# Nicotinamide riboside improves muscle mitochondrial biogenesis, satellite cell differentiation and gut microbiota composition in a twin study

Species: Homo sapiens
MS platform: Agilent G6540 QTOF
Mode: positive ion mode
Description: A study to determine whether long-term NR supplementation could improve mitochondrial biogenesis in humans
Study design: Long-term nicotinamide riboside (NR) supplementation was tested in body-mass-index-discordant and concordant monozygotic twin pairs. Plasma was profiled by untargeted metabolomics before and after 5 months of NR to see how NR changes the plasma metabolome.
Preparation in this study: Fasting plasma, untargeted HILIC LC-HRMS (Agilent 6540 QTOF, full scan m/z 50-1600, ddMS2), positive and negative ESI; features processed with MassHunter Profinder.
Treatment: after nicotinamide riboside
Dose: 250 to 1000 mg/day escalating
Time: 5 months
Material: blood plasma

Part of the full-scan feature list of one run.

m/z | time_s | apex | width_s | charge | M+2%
169.134 | 34 | 4.6e3 | 2 | - | -
628.499 | 34 | 2.7e3 | 3 | 1 | -
372.347 | 34 | 1.2e4 | 2 | 1 | -
593.334 | 34 | 1.1e4 | 2 | 1 | -
398.364 | 34 | 5.3e3 | 2 | - | -
595.347 | 34 | 3.6e3 | 2 | - | -
202.086 | 34 | 3.3e3 | 2 | - | -
319.130 | 34 | 2.5e3 | 2 | - | -
416.372 | 34 | 2.3e3 | 3 | - | -
271.206 | 35 | 9.9e3 | 2 | - | -
442.161 | 35 | 5.8e3 | 2 | 1 | -
478.199 | 35 | 2.8e3 | 2 | 1 | 28
114.092 | 35 | 2.6e6 | 2 | 1 | -
227.176 | 35 | 2.8e5 | 2 | - | -
79.054 | 35 | 6.1e3 | 2 | - | -
69.070 | 35 | 5.4e3 | 2 | - | -
96.081 | 35 | 5.0e3 | 2 | - | -
776.539 | 35 | 3.1e3 | 3 | 1 | -
125.071 | 35 | 2.4e3 | 2 | - | -
583.256 | 36 | 4.8e4 | 2 | - | -
155.118 | 36 | 7.0e3 | 3 | - | -
220.146 | 36 | 6.4e3 | 2 | - | -
210.222 | 36 | 6.3e3 | 3 | - | -
582.248 | 36 | 3.5e3 | 2 | - | -
430.389 | 37 | 4.3e4 | 2 | 1 | -
333.145 | 37 | 1.4e4 | 4 | 1 | -
349.141 | 37 | 3.9e3 | 3 | - | -
402.358 | 37 | 2.1e4 | 2 | 1 | -
284.170 | 37 | 8.7e3 | 2 | - | -
267.145 | 37 | 8.6e3 | 2 | - | -
128.107 | 37 | 3.5e3 | 3 | - | -
132.102 | 37 | 3.3e3 | 3 | - | -
177.103 | 38 | 8.0e5 | 2 | 1 | 1
460.276 | 38 | 1.4e4 | 2 | - | -
154.087 | 38 | 2.6e3 | 3 | - | -
103.955 | 38 | 2.4e3 | 4 | - | -
647.234 | 38 | 2.4e3 | 3 | 1 | -
665.246 | 38 | 2.6e4 | 3 | 1 | 10
584.262 | 38 | 2.5e4 | 5 | - | -
144.102 | 38 | 1.6e4 | 2 | - | -
